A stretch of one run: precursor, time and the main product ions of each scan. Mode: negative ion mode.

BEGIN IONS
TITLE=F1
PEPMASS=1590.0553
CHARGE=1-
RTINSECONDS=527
760.4885 24
713.3328 15
327.2335 60
303.2352 16
283.2422 18
253.2172 100
142.4743 10
123.5439 10
118.8252 11
109.5603 11
END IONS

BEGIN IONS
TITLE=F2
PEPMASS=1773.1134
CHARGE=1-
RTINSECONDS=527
713.3608 89
362.3694 56
279.2329 100
247.9530 51
246.6324 56
194.5802 60
170.0983 61
166.0813 57
END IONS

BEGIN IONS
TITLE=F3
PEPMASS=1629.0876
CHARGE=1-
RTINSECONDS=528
386.2021 32
305.2751 31
303.2328 100
302.1836 62
279.2335 49
234.6257 30
227.2012 45
179.0237 33
120.9024 30
END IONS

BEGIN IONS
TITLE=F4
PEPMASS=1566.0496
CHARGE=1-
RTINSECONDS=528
616.5005 8
279.2328 100
277.2174 36
216.3854 7
153.1420 7
END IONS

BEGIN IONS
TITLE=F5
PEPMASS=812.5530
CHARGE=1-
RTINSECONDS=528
699.1689 19
506.3166 21
398.8779 18
303.2300 22
302.2405 41
279.2319 100
265.2169 46
217.7915 22
78.9582 25
60.9909 45
END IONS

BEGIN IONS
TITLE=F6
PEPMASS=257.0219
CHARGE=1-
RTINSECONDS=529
257.0250 100
236.9968 14
228.9892 16
216.9893 24
213.0148 87
209.0034 7
190.9929 7
140.9961 9
61.0011 9
60.9981 9
END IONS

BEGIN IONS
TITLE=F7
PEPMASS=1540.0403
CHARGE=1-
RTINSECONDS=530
760.4961 16
711.1185 14
329.8620 10
327.2340 61
283.2439 34
253.2174 100
221.9644 8
196.0382 13
118.3005 10
END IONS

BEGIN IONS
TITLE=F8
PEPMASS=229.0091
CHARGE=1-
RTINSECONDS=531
229.0091 100
END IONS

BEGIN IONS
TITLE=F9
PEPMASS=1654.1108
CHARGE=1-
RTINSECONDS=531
814.5427 20
769.2422 9
764.5206 25
446.5396 11
303.2329 100
302.2422 11
279.2338 20
253.2181 29
203.0612 10
164.4636 9
END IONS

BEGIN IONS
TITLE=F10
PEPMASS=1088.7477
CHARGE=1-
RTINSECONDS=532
702.8444 47
487.3296 34
257.1613 42
256.2049 39
219.2367 33
197.1295 100
186.1243 34
155.0820 89
149.8249 34
143.1181 66
END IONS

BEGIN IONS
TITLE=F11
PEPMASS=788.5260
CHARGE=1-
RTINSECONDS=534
711.7858 9
480.3132 10
325.2176 11
302.2390 26
283.2439 11
281.2281 26
255.2333 100
253.2163 13
78.9578 13
61.0011 20
END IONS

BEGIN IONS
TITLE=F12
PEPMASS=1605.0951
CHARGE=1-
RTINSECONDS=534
765.5275 14
764.5248 19
702.9169 6
526.0018 5
514.9839 5
304.2376 23
303.2334 100
259.2429 8
254.2217 11
253.2177 71
END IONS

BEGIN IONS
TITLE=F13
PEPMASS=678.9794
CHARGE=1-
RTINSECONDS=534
678.9832 16
314.9874 16
166.9923 100
141.9099 8
60.9913 20
END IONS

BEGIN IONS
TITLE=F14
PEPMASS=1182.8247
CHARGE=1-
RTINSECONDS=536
1090.3698 66
893.5483 84
855.2404 87
616.0704 100
307.0960 68
285.1115 68
108.1019 56
END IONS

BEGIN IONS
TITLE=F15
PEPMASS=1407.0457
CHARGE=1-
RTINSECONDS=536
709.1461 48
627.4982 100
303.2332 81
253.2176 83
END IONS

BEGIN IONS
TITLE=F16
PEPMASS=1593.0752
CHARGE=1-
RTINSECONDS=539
712.3288 16
484.8668 8
476.2793 11
328.2367 21
327.2326 57
283.2433 32
280.2355 16
279.2328 100
239.1154 8
140.0108 14
END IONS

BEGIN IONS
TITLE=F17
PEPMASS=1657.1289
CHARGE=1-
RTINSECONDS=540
791.5484 17
790.5381 16
504.3097 7
304.2358 22
303.2330 94
280.2362 24
279.2331 100
259.2423 8
224.0686 7
168.0424 9
END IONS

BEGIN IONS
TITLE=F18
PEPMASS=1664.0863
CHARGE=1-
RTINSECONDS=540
858.5175 48
857.5182 60
553.2776 16
391.2248 17
303.2326 61
256.2356 21
255.2328 100
241.0116 74
223.0013 18
152.9952 29
END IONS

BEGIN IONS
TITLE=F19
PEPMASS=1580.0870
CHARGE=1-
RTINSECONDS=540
1378.0874 7
790.5481 10
764.5285 7
714.5063 8
303.2323 43
279.2329 100
272.6870 5
255.9421 6
253.2166 11
227.2018 17
END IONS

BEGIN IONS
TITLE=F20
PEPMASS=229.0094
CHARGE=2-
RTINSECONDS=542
230.0124 2
229.0094 100
END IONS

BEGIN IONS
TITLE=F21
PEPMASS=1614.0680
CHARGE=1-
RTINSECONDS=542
858.5185 38
857.5204 39
553.2787 8
391.2257 18
303.2335 31
256.2367 23
255.2333 100
241.0112 44
223.0008 7
152.9954 35
END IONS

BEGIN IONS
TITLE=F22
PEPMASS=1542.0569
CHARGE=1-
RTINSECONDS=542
786.5021 17
711.0731 14
611.2570 11
327.2333 63
303.2331 35
302.2395 14
283.2439 34
279.2329 100
253.2173 22
140.0116 13
END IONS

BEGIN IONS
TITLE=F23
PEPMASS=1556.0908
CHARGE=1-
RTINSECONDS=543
740.5255 24
302.2363 8
279.2329 100
253.2175 39
168.0419 3
END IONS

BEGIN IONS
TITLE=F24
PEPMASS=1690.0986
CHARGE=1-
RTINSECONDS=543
884.5414 51
883.5342 66
579.2924 16
417.2422 12
303.2329 46
282.2525 16
281.2485 100
241.0120 65
223.0002 18
152.9951 26
END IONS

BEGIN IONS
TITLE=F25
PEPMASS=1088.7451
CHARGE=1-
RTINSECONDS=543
1088.7361 34
1066.3447 30
1006.2082 36
783.4850 31
612.4193 30
306.7331 29
197.1285 100
186.1236 44
155.0815 55
143.1174 46
END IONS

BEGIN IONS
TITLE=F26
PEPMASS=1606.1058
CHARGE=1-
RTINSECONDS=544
790.5508 10
740.5306 15
303.2330 47
302.1805 4
279.2330 100
253.2169 28
224.0697 4
168.0419 4
END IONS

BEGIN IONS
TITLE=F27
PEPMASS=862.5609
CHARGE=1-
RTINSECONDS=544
849.5582 37
703.3260 48
381.3346 37
213.0139 41
60.9923 100
60.9446 36
END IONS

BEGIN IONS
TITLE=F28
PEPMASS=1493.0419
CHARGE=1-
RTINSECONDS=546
737.4994 10
736.4921 6
450.2608 5
304.2356 24
303.2332 100
259.2440 7
254.2206 14
253.2176 76
196.0384 5
140.0111 9
END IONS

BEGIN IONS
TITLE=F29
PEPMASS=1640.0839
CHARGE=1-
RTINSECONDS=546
884.5419 56
883.5393 47
712.5869 11
417.2397 14
303.2338 43
282.2527 20
281.2488 100
241.0114 61
223.0016 16
152.9950 28
END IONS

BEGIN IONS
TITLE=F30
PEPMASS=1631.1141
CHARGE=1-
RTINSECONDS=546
791.5384 14
790.5385 17
764.5290 15
712.5220 23
304.2360 32
303.2334 100
301.2181 54
280.2372 18
279.2330 55
255.2339 56
END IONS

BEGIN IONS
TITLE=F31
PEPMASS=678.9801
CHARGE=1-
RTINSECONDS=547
678.9739 9
435.1545 8
383.0293 8
314.9854 17
302.1890 16
298.7382 8
166.9922 100
144.1784 8
61.0028 13
60.9996 15
END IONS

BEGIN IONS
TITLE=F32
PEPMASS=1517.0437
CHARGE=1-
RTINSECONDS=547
736.4892 8
450.2622 8
304.2365 23
303.2331 100
302.2367 9
259.2441 10
255.2337 10
254.2201 18
253.2172 78
140.0107 6
END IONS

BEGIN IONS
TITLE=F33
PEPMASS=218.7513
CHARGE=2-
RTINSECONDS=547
198.9988 88
198.9812 100
178.9919 94
170.9869 60
132.9893 49
102.1919 23
78.3727 26
57.2359 32
56.8259 26
53.3504 26
END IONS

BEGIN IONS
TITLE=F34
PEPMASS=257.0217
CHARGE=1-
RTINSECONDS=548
257.0246 100
236.9971 16
216.9903 22
213.0144 86
190.9928 8
84.0988 6
60.9972 9
60.9942 10
END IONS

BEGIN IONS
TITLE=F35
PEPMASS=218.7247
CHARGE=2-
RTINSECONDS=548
198.9999 99
198.9819 100
179.0094 40
178.9918 100
170.9868 73
96.4513 21
94.2006 19
75.4685 20
END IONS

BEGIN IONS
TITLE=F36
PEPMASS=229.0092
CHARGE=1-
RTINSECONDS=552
229.0091 100
END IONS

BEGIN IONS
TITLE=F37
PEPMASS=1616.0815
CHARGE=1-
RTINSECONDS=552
834.5231 43
833.5182 79
391.2253 22
280.2365 15
279.2328 92
256.2364 15
255.2329 100
241.0119 70
223.0006 13
152.9951 33
END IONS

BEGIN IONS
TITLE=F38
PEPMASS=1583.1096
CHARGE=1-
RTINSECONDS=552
766.5405 4
741.5299 3
740.5211 5
280.2368 23
279.2329 100
277.2177 4
253.2175 13
END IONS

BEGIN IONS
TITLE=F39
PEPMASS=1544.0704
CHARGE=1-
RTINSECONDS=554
762.5079 12
742.1270 3
703.5961 3
596.1581 3
476.2789 6
303.2327 100
279.2330 79
259.2433 8
196.0383 5
140.0111 7
END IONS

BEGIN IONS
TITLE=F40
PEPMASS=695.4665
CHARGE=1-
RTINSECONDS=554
409.2358 7
391.2247 11
303.2330 12
302.1886 5
279.2332 17
255.2328 100
152.9949 59
96.9686 6
78.9578 34
60.9911 6
END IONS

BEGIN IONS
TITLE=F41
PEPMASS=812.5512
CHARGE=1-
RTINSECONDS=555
579.1713 15
379.3028 13
329.6747 13
327.2319 14
305.2485 25
303.2329 100
302.1891 27
241.2177 68
194.9244 13
60.9953 21
END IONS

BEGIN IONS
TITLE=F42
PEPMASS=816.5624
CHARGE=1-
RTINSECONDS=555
522.0120 7
305.2485 81
303.2325 100
302.1922 10
279.2336 45
259.2412 17
224.0697 10
168.0417 9
78.9577 20
60.9964 18
END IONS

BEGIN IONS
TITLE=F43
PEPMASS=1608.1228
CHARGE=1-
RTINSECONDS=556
766.5398 14
305.2481 4
281.2495 7
279.2330 100
277.2174 3
253.2181 3
END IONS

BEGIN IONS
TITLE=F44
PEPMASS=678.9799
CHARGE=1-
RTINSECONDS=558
678.9871 10
314.9863 19
302.2410 12
166.9919 100
60.9955 15
END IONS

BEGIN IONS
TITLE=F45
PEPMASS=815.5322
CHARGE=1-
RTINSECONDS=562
815.5278 11
505.2990 11
279.2343 7
255.2321 100
113.0234 18
101.9633 7
75.0075 31
60.9964 17
END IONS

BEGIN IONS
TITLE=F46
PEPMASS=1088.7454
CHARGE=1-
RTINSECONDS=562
1088.7533 62
382.9564 34
261.9654 29
256.2036 41
197.1289 100
195.7763 31
186.1249 40
155.0815 60
143.1179 48
96.9027 33
END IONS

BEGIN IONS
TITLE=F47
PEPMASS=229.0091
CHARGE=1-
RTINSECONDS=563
229.0091 100
END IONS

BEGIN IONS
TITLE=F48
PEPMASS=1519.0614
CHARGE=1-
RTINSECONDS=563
1275.7640 12
712.8363 12
378.2450 11
301.2171 45
281.2485 33
280.2378 26
279.2334 100
253.2183 35
196.0392 13
185.6794 12
END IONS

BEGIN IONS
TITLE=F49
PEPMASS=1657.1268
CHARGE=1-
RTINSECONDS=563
791.5456 21
790.5427 26
480.3073 11
328.2366 18
327.2328 66
283.2434 30
256.2372 19
255.2330 100
224.0686 7
168.0425 8
END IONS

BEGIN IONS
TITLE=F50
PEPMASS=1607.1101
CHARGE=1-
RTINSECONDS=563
791.5393 12
790.5388 15
740.5201 12
327.2327 43
302.2371 12
283.2432 18
278.2200 18
277.2174 88
256.2367 17
255.2329 100
END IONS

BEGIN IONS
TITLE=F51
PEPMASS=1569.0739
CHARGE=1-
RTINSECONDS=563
711.6337 10
304.2345 12
303.2321 46
302.1879 14
301.2176 77
282.2520 20
281.2488 100
279.2330 34
257.2272 14
140.0110 15
END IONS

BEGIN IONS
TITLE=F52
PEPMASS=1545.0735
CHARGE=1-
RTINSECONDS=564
738.5059 5
280.2365 21
279.2329 100
END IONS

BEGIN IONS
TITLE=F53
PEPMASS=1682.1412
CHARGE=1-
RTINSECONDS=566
816.5603 25
790.5430 24
506.3240 9
327.2335 100
283.2433 40
281.2495 69
255.2334 55
255.2062 6
224.0692 10
168.0423 10
END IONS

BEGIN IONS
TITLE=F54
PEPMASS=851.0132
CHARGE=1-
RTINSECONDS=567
849.0358 20
824.8832 16
706.9860 15
706.4141 16
606.0749 15
327.2336 61
302.2343 25
283.2430 32
255.2328 100
60.9975 30
END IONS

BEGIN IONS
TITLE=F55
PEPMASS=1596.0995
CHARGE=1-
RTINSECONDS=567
790.5381 14
480.3102 12
327.2329 79
305.2496 10
303.2321 9
283.2432 35
280.2372 12
279.2337 26
255.2330 100
168.0426 12
END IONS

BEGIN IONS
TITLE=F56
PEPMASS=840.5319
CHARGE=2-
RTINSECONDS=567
327.2342 71
283.2458 26
255.2320 100
60.9955 24
60.9924 43
END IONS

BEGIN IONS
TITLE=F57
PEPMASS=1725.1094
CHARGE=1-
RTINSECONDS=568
1095.8024 62
805.5276 71
376.3622 57
327.2328 91
302.2648 67
255.2328 100
208.7668 58
193.4693 65
END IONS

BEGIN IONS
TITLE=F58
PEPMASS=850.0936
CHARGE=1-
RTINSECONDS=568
392.9743 29
327.2321 79
283.2411 33
255.2330 100
216.8131 74
216.7878 41
END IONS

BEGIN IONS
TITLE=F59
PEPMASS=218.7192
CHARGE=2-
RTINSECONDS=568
198.9989 100
198.9817 90
178.9920 61
171.0045 34
170.9881 59
137.7866 29
131.2796 28
118.3311 29
62.1948 27
60.6481 33
END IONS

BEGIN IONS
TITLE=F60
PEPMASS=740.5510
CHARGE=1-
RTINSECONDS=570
288.2926 100
281.2410 17
280.2365 48
279.2328 46
277.2180 26
255.2334 10
241.2172 45
152.9953 10
78.9580 9
60.9946 7
END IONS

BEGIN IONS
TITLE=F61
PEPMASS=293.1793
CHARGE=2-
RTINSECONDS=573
293.1793 100
96.9590 50
END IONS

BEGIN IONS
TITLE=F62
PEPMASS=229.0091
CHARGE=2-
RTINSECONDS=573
230.0122 2
229.0091 100
END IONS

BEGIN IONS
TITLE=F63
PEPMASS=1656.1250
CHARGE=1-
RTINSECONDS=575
1143.5465 5
1049.6261 5
790.5394 41
480.3096 11
327.2329 67
283.2426 27
255.2327 100
229.1961 5
168.0423 10
140.3916 5
END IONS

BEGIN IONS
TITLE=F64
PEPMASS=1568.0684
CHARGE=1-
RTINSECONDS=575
888.9207 4
762.5029 17
452.2814 11
327.2333 64
283.2430 31
255.2332 100
229.1947 4
216.0325 17
196.0374 8
140.0115 11
END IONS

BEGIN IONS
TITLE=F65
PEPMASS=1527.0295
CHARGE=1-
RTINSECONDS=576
763.5085 9
762.5043 10
452.2785 13
328.2361 20
327.2339 61
284.2463 10
283.2434 28
256.2364 20
255.2332 100
140.0107 9
END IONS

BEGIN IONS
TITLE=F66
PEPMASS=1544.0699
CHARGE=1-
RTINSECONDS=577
762.5099 23
452.2798 12
327.2329 67
283.2430 29
255.2331 100
229.1953 5
196.0375 4
140.0106 9
END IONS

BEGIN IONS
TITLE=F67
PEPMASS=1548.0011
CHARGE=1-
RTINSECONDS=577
762.5117 16
452.2789 13
328.2372 5
327.2331 65
283.2430 26
256.2360 7
255.2329 100
229.1962 4
196.0372 7
140.0112 11
END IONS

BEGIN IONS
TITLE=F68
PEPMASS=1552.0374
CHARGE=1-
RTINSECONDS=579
788.5203 11
762.5034 8
478.2927 11
327.2328 100
283.2429 45
281.2487 80
255.2331 73
229.1958 8
196.0374 13
140.0113 12
END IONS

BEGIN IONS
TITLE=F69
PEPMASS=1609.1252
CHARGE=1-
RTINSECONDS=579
767.5478 13
766.5395 18
480.3110 8
304.2365 24
303.2329 100
259.2435 8
256.2363 16
255.2330 73
224.0691 6
168.0427 5
END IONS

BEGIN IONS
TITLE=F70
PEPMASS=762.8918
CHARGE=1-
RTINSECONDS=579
329.8300 8
327.2327 35
283.2431 31
255.2328 100
235.2521 9
197.9105 8
179.8491 9
140.0107 11
60.9932 19
56.0638 11
END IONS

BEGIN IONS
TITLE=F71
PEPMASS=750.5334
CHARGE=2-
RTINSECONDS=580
494.6685 9
471.7194 9
466.2765 9
264.5520 9
255.2328 90
227.2012 100
216.8014 36
66.1739 9
64.3074 8
60.7328 13
END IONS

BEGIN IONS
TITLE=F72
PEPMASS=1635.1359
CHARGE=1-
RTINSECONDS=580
792.5526 10
767.5426 8
766.5400 9
329.2498 9
304.2368 22
303.2329 100
281.2484 32
256.2353 10
255.2328 45
168.0428 8
END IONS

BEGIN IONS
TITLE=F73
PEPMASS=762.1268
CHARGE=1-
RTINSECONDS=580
649.2373 12
327.2345 54
302.2373 17
286.2817 10
283.2420 15
255.2332 100
196.0383 13
140.0116 11
60.9941 23
59.0128 12
END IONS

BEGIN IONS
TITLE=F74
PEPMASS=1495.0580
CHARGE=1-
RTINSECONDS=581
763.5156 8
762.5067 10
452.2790 10
328.2375 13
327.2336 56
302.2362 16
283.2438 21
256.2355 17
255.2331 100
140.0111 11
END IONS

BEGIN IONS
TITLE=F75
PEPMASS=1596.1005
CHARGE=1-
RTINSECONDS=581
788.5252 16
478.2947 15
327.2333 80
327.1908 6
283.2430 36
281.2489 100
255.2324 12
218.8206 6
196.0381 7
140.0110 7
END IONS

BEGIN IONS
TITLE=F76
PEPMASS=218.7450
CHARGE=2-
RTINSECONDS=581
198.9988 100
198.9812 90
178.9915 91
132.9900 70
113.3227 41
102.6621 40
64.7750 41
60.9989 53
60.9959 66
END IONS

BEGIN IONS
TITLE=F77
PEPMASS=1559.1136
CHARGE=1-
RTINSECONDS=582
767.5428 9
766.5363 11
717.5279 9
716.5238 16
304.2370 16
303.2331 66
256.2356 18
255.2328 100
254.2207 17
253.2172 97
END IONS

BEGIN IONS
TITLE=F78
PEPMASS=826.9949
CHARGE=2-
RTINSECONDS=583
304.2342 14
303.2332 100
255.2325 70
221.4300 9
168.6721 7
134.3340 8
94.6635 8
66.4063 7
60.9933 15
58.6526 7
END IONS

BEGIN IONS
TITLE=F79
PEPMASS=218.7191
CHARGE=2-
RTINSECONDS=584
199.0004 82
198.9820 100
186.3096 36
170.3325 46
125.5201 47
86.1159 40
61.1844 36
61.0048 46
61.0017 90
51.9842 48
END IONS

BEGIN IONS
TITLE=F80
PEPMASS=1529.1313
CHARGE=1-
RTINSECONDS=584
687.5450 100
303.2334 15
302.1906 7
255.2336 12
168.0424 59
END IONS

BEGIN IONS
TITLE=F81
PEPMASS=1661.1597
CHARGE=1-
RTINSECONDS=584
793.5583 15
792.5549 19
506.3261 7
329.2495 16
304.2366 24
303.2331 100
282.2519 12
281.2489 60
259.2429 7
255.2337 11
END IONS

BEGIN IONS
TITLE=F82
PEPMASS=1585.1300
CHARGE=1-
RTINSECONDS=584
766.5394 9
742.5379 10
304.2375 19
303.2330 75
282.2524 23
281.2488 100
255.2330 57
254.2208 15
253.2173 72
168.0422 11
END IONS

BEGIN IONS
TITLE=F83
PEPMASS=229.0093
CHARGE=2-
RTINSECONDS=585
230.0123 2
229.0091 100
END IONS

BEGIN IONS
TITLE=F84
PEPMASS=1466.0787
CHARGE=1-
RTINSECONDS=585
814.5442 6
763.5134 14
762.5097 13
452.2804 17
328.2361 25
327.2325 59
284.2462 11
283.2416 28
256.2365 25
255.2331 100
END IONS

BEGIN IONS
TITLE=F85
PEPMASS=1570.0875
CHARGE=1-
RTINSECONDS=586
788.5182 13
762.5126 16
478.2946 8
327.2331 100
283.2438 38
281.2496 72
255.2336 59
196.0371 10
177.1656 7
140.0106 13
END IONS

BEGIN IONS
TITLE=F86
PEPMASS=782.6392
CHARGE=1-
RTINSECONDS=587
722.6077 38
391.2241 7
255.2326 20
168.1745 8
168.0423 74
152.9947 20
78.9578 100
60.9938 14
END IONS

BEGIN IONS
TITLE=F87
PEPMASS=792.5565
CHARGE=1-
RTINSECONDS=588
517.4973 6
429.9566 7
356.3642 8
303.2334 100
281.2485 69
259.2435 9
224.0681 8
78.9579 11
68.0915 6
60.9989 9
END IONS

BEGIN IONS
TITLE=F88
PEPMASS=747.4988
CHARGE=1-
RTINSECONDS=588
710.2861 6
687.5456 29
423.9582 6
419.2551 7
283.2643 100
168.0419 43
152.9950 50
78.9579 84
61.0044 7
61.0014 5
END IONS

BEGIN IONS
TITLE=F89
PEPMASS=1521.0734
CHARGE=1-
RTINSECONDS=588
763.5120 11
762.5093 11
328.2378 17
327.2336 74
302.2374 11
283.2431 30
256.2369 19
255.2333 100
196.0377 10
140.0110 12
END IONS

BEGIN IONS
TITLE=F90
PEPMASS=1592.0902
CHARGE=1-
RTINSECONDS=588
747.4998 18
463.2269 3
437.2694 10
419.2582 26
327.2325 8
283.2650 100
152.9953 41
END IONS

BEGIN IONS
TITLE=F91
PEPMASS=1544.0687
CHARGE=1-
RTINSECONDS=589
762.5038 15
713.0926 13
452.2774 14
327.2332 60
307.9030 9
283.2430 34
255.2329 100
END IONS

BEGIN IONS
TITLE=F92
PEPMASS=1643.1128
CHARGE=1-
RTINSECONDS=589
885.5500 92
581.3060 13
419.2573 18
303.2327 49
283.2997 5
283.2643 100
259.2436 8
241.0114 54
223.0022 13
152.9951 23
END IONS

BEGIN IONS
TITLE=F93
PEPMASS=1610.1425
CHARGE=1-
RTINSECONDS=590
792.5538 15
742.5355 18
712.5266 5
303.2332 63
302.2401 6
281.2491 40
279.2327 100
259.2424 7
255.2333 47
168.0421 7
END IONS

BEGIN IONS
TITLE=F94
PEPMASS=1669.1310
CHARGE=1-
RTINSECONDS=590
886.5543 12
885.5515 100
581.3090 18
419.2578 16
303.2333 48
284.2681 11
283.2643 94
241.0117 69
223.0011 15
152.9950 25
END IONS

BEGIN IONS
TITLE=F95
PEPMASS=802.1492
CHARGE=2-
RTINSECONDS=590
742.5388 20
480.3132 3
279.2330 100
255.2327 38
END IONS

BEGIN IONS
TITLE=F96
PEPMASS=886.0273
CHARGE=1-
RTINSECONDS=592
761.3890 12
419.2574 13
303.2317 55
283.2646 100
241.0123 71
223.0012 13
152.9953 29
96.9683 20
80.8696 11
78.9579 55
END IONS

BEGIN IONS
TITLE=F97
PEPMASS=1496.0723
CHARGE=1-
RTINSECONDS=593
738.5087 15
452.2781 8
303.2330 100
259.2433 9
255.2330 62
196.0379 4
140.0113 5
END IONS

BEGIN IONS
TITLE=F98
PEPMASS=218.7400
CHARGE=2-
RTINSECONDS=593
198.9993 78
198.9817 100
178.9914 61
149.4734 35
121.1847 33
110.7447 36
103.9439 35
92.7577 31
86.5111 33
61.0013 40
END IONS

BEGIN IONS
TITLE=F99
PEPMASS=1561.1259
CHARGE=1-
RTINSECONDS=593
743.5447 11
742.5405 13
480.3088 4
280.2360 20
279.2330 100
256.2365 7
255.2331 39
168.0421 4
END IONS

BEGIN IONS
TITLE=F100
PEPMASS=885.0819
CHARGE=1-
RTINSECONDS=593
690.4808 20
431.4156 22
303.2332 57
283.2647 100
281.8270 20
241.0116 71
178.9171 23
152.9952 32
78.9578 41
END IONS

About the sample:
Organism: Mus musculus
MS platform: Thermo Q Exactive HF-X Orbitrap
Extract: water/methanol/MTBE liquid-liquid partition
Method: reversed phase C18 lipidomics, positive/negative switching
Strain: C57BL/6J
Material: liver
Genotype: wild type
Run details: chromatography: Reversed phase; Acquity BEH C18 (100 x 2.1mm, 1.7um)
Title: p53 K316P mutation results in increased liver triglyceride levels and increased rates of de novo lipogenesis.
